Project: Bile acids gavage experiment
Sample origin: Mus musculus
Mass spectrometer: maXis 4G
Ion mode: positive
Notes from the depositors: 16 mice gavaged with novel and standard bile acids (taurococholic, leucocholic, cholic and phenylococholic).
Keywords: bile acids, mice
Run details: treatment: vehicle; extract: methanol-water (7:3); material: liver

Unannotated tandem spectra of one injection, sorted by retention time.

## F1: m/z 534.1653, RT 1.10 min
```
pk 348.028 8
pk 293.027 6
pk 259.995 6
pk 250.090 67
pk 180.061 5
pk 175.117 7
pk 162.057 7
pk 153.041 12
pk 136.061 100
```

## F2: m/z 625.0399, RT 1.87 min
```
pk 623.030 29
pk 622.027 100
pk 558.021 4
pk 541.006 2
pk 540.004 20
pk 477.986 7
pk 413.977 2
pk 393.964 2
pk 351.963 2
```

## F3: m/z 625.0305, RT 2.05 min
```
pk 623.030 29
pk 622.029 100
pk 558.013 3
pk 541.008 3
pk 540.006 15
pk 477.989 5
pk 475.987 3
pk 393.968 3
```

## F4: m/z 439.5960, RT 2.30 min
```
pk 420.084 9
pk 348.068 21
pk 341.185 5
pk 304.097 7
pk 279.163 7
pk 244.121 5
pk 243.072 5
pk 232.080 10
pk 227.118 5
pk 227.099 5
pk 226.121 8
pk 209.073 6
pk 205.096 5
pk 199.106 8
pk 198.024 5
pk 195.003 7
pk 193.049 9
pk 173.102 7
pk 152.056 7
pk 139.049 6
pk 137.062 12
pk 136.063 69
pk 130.047 6
pk 120.059 7
pk 113.045 5
pk 112.051 100
pk 97.028 5
pk 95.028 6
```

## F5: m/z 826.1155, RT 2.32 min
```
pk 624.027 6
pk 623.033 14
pk 622.025 100
pk 621.928 3
pk 588.110 3
pk 314.048 3
pk 206.100 7
pk 205.096 22
pk 203.047 4
pk 189.068 5
pk 188.071 47
pk 179.039 3
pk 146.057 3
```

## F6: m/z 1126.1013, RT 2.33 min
```
pk 921.994 11
pk 891.016 4
pk 881.753 4
pk 507.269 5
pk 368.168 6
pk 227.076 7
pk 206.100 19
pk 205.098 100
pk 203.042 7
pk 190.075 8
pk 188.069 55
pk 142.067 4
pk 136.066 4
```

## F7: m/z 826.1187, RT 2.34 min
```
pk 624.032 3
pk 623.044 12
pk 622.959 3
pk 622.026 100
pk 484.090 3
pk 206.102 5
pk 205.097 16
pk 203.061 3
pk 189.070 2
pk 188.070 44
pk 146.059 3
pk 132.090 2
pk 132.074 2
```

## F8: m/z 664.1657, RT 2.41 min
```
pk 622.022 11
pk 589.132 7
pk 569.190 8
pk 568.193 18
pk 567.198 34
pk 566.193 99
pk 548.177 7
pk 535.131 30
pk 503.165 9
pk 491.169 9
pk 473.154 8
pk 439.156 15
pk 438.155 21
pk 437.151 100
pk 419.139 11
pk 379.108 7
pk 359.100 12
pk 357.082 10
pk 306.075 6
pk 295.094 6
pk 293.098 58
pk 288.067 6
pk 261.125 10
pk 231.045 10
pk 184.095 6
pk 183.044 6
pk 177.029 27
pk 142.086 6
```

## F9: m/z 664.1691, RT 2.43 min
```
pk 664.169 23
pk 622.019 5
pk 568.190 12
pk 567.196 23
pk 566.192 100
pk 548.185 11
pk 535.126 14
pk 503.163 7
pk 491.161 8
pk 439.145 13
pk 438.152 21
pk 437.148 99
pk 419.136 6
pk 359.103 5
pk 357.084 9
pk 335.079 9
pk 325.101 5
pk 295.094 6
pk 294.103 5
pk 293.097 39
pk 288.069 6
pk 261.124 10
pk 259.109 12
pk 254.064 7
pk 231.041 14
pk 184.093 12
pk 177.032 18
pk 159.058 7
```

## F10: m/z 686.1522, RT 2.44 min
```
pk 686.153 24
pk 622.019 5
pk 589.188 10
pk 588.172 16
pk 559.101 7
pk 557.098 9
pk 459.136 6
pk 428.033 5
pk 413.062 8
pk 389.166 5
pk 362.052 5
pk 348.078 10
pk 347.076 5
pk 335.136 5
pk 330.078 5
pk 294.037 5
pk 263.114 5
pk 262.126 16
pk 261.124 100
pk 235.109 5
pk 214.095 5
pk 184.095 12
pk 159.059 12
pk 141.047 5
pk 137.067 5
pk 136.063 22
pk 132.045 5
pk 114.043 5
```

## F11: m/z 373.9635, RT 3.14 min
```
pk 356.132 11
pk 346.148 6
pk 312.176 6
pk 292.171 14
pk 278.108 8
pk 250.115 16
pk 243.137 7
pk 242.188 13
pk 230.152 15
pk 226.115 12
pk 225.157 7
pk 216.067 15
pk 212.098 7
pk 201.123 17
pk 201.095 10
pk 199.071 12
pk 197.166 9
pk 186.120 7
pk 181.060 9
pk 165.072 6
pk 147.115 8
pk 146.057 21
pk 141.093 6
pk 129.104 100
pk 102.053 12
pk 91.054 9
pk 86.099 26
pk 84.082 42
```

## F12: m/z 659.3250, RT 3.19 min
```
pk 657.357 4
pk 651.085 6
pk 647.783 4
pk 630.357 5
pk 604.761 4
pk 565.902 5
pk 543.261 4
pk 459.184 6
pk 401.164 4
pk 398.205 17
pk 379.193 6
pk 348.204 4
pk 348.073 5
pk 344.093 4
pk 334.127 4
pk 278.120 4
pk 256.132 6
pk 241.134 4
pk 231.116 16
pk 230.113 100
pk 227.117 5
pk 212.106 4
pk 169.105 4
pk 155.083 4
pk 136.075 5
pk 134.033 4
pk 133.061 4
pk 131.084 5
```

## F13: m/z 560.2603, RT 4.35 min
```
pk 560.260 100
pk 502.249 7
pk 432.997 5
pk 364.230 5
pk 280.257 5
pk 260.103 8
pk 237.104 6
pk 218.159 8
pk 209.079 7
pk 135.113 6
pk 126.023 5
```

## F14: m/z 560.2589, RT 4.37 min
```
pk 560.258 100
pk 558.261 6
pk 558.225 5
pk 557.247 5
pk 316.929 4
pk 227.138 4
pk 223.995 4
pk 189.927 5
pk 187.102 4
pk 186.122 4
pk 184.066 4
pk 182.953 5
pk 145.042 5
pk 135.121 6
pk 123.118 4
pk 111.046 5
```

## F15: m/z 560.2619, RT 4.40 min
```
pk 560.256 100
pk 558.334 5
pk 536.192 6
pk 502.252 6
pk 314.139 6
pk 148.009 11
pk 136.062 5
pk 109.099 5
```

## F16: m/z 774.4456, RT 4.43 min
```
pk 681.208 4
pk 538.270 4
pk 517.319 5
pk 516.305 9
pk 515.273 4
pk 514.285 7
pk 500.291 5
pk 499.294 7
pk 498.283 31
pk 496.264 7
pk 483.277 5
pk 483.243 4
pk 482.280 6
pk 481.277 33
pk 480.273 100
pk 479.265 4
pk 463.264 9
pk 462.262 21
pk 355.255 4
pk 349.092 4
pk 337.247 6
pk 275.126 3
pk 245.075 4
pk 213.172 4
pk 208.062 4
pk 204.095 4
pk 126.022 4
```

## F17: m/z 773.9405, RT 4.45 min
```
pk 531.183 6
pk 517.295 7
pk 516.292 26
pk 514.279 17
pk 499.301 9
pk 499.277 6
pk 498.285 25
pk 496.263 15
pk 482.280 14
pk 481.289 23
pk 480.277 100
pk 464.282 8
pk 463.273 12
pk 462.270 36
pk 325.217 6
pk 318.164 7
pk 219.113 7
pk 209.132 5
pk 206.096 6
pk 171.058 5
pk 126.022 8
```

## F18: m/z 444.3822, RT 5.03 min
```
pk 444.383 100
pk 428.409 6
pk 427.373 7
pk 426.368 12
pk 337.195 5
pk 300.931 5
pk 280.990 4
pk 262.214 15
pk 260.200 20
pk 254.002 6
pk 238.995 6
pk 222.219 11
pk 220.171 5
pk 211.149 7
pk 202.108 5
pk 200.165 5
pk 197.133 5
pk 175.962 6
pk 170.105 6
pk 145.099 5
pk 139.149 7
pk 133.070 5
pk 123.044 6
```

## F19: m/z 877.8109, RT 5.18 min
```
pk 601.253 9
pk 549.293 11
pk 486.193 11
pk 431.263 9
pk 400.185 9
pk 359.189 9
pk 330.142 16
pk 316.142 16
pk 312.149 9
pk 251.105 16
pk 247.142 11
pk 237.125 10
pk 236.108 12
pk 229.119 22
pk 219.149 10
pk 215.100 14
pk 207.111 18
pk 201.119 14
pk 187.067 9
pk 173.128 15
pk 160.092 11
pk 159.092 62
pk 147.079 16
pk 136.075 100
pk 129.102 9
pk 120.081 37
pk 119.050 12
pk 102.057 10
```

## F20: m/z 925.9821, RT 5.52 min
```
pk 924.012 14
pk 923.014 29
pk 922.010 100
pk 898.473 9
pk 798.433 4
pk 721.850 4
pk 644.007 4
pk 544.254 4
pk 439.265 4
pk 408.279 3
pk 367.143 3
pk 329.183 5
pk 310.237 10
pk 277.125 4
pk 272.119 5
pk 249.151 6
pk 233.036 5
pk 230.083 5
pk 227.067 4
pk 191.118 4
pk 177.103 5
pk 158.086 4
pk 138.057 4
pk 136.078 11
pk 132.108 4
pk 130.066 6
pk 120.078 15
pk 119.049 4
```

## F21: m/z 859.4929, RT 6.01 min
```
pk 537.779 2
pk 441.712 3
pk 439.195 12
pk 438.197 26
pk 437.725 2
pk 437.191 100
pk 437.118 2
pk 239.000 3
pk 234.058 2
pk 214.116 2
pk 207.112 2
pk 184.112 3
pk 177.109 2
pk 136.078 5
pk 132.989 3
pk 129.102 4
pk 120.081 7
pk 115.045 2
pk 110.070 4
```

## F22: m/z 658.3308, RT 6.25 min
```
pk 500.227 5
pk 457.239 6
pk 386.274 14
pk 385.271 100
pk 360.143 6
pk 296.035 7
pk 260.032 7
pk 259.988 6
pk 247.040 7
pk 221.050 6
pk 220.035 17
pk 181.074 7
pk 180.065 6
pk 176.086 7
pk 160.118 9
pk 158.085 12
pk 157.107 6
pk 107.093 7
pk 104.110 10
pk 95.074 9
```

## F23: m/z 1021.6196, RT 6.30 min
```
pk 542.322 5
pk 522.346 4
pk 521.342 24
pk 520.338 100
pk 185.075 4
pk 184.073 69
```

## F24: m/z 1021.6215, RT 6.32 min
```
pk 567.331 2
pk 566.320 3
pk 545.331 3
pk 544.335 6
pk 543.327 4
pk 542.314 10
pk 524.250 2
pk 522.336 5
pk 521.343 27
pk 520.335 100
pk 502.322 3
pk 494.329 3
pk 361.276 2
pk 185.076 4
pk 184.073 86
```

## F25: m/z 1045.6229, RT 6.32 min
```
pk 1041.675 4
pk 568.327 2
pk 567.323 2
pk 566.321 6
pk 546.348 3
pk 545.343 14
pk 544.338 47
pk 544.256 2
pk 543.324 5
pk 542.320 16
pk 526.325 2
pk 522.353 7
pk 521.346 32
pk 520.338 94
pk 185.076 10
pk 184.073 100
pk 104.108 3
```

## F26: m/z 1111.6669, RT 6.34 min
```
pk 1111.668 50
pk 1109.651 18
pk 591.325 7
pk 590.318 21
pk 582.346 2
pk 570.341 5
pk 569.341 35
pk 568.336 96
pk 567.323 22
pk 566.319 66
pk 546.349 4
pk 545.341 29
pk 544.338 90
pk 543.319 4
pk 542.321 13
pk 508.240 2
pk 507.244 6
pk 185.075 5
pk 184.073 100
pk 104.107 3
```

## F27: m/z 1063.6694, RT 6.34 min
```
pk 1063.676 23
pk 591.331 3
pk 590.320 12
pk 568.334 6
pk 567.334 4
pk 566.325 8
pk 546.348 4
pk 545.341 20
pk 544.334 60
pk 543.321 6
pk 542.323 12
pk 526.327 3
pk 522.350 3
pk 521.339 17
pk 520.339 55
pk 186.076 3
pk 185.075 11
pk 184.072 100
pk 104.106 2
```

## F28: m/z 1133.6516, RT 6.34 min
```
pk 1133.655 35
pk 593.333 2
pk 592.326 6
pk 591.321 24
pk 590.321 74
pk 582.356 4
pk 570.343 4
pk 569.342 25
pk 568.337 100
pk 567.324 23
pk 566.320 76
pk 544.340 6
pk 542.318 4
pk 532.247 3
pk 531.251 9
pk 520.329 5
pk 507.248 7
pk 185.077 4
pk 184.072 56
pk 104.107 2
pk 86.098 2
```

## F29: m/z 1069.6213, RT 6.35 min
```
pk 591.319 6
pk 590.317 18
pk 570.346 5
pk 569.343 17
pk 568.337 59
pk 567.323 8
pk 566.321 21
pk 546.343 6
pk 545.340 21
pk 544.336 66
pk 542.320 5
pk 531.239 4
pk 521.340 3
pk 507.245 3
pk 186.076 2
pk 185.076 11
pk 184.073 100
```

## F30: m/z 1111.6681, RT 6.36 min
```
pk 1111.668 29
pk 1109.675 12
pk 752.336 3
pk 639.341 2
pk 634.346 3
pk 591.320 17
pk 590.317 51
pk 570.349 5
pk 569.343 22
pk 568.339 61
pk 567.328 18
pk 566.320 57
pk 545.338 16
pk 544.336 68
pk 543.320 7
pk 542.324 25
pk 531.244 9
pk 526.324 6
pk 520.328 4
pk 507.245 14
pk 483.254 3
pk 383.250 3
pk 198.092 3
pk 186.073 3
pk 185.079 9
pk 184.073 100
pk 146.979 3
pk 104.108 11
```
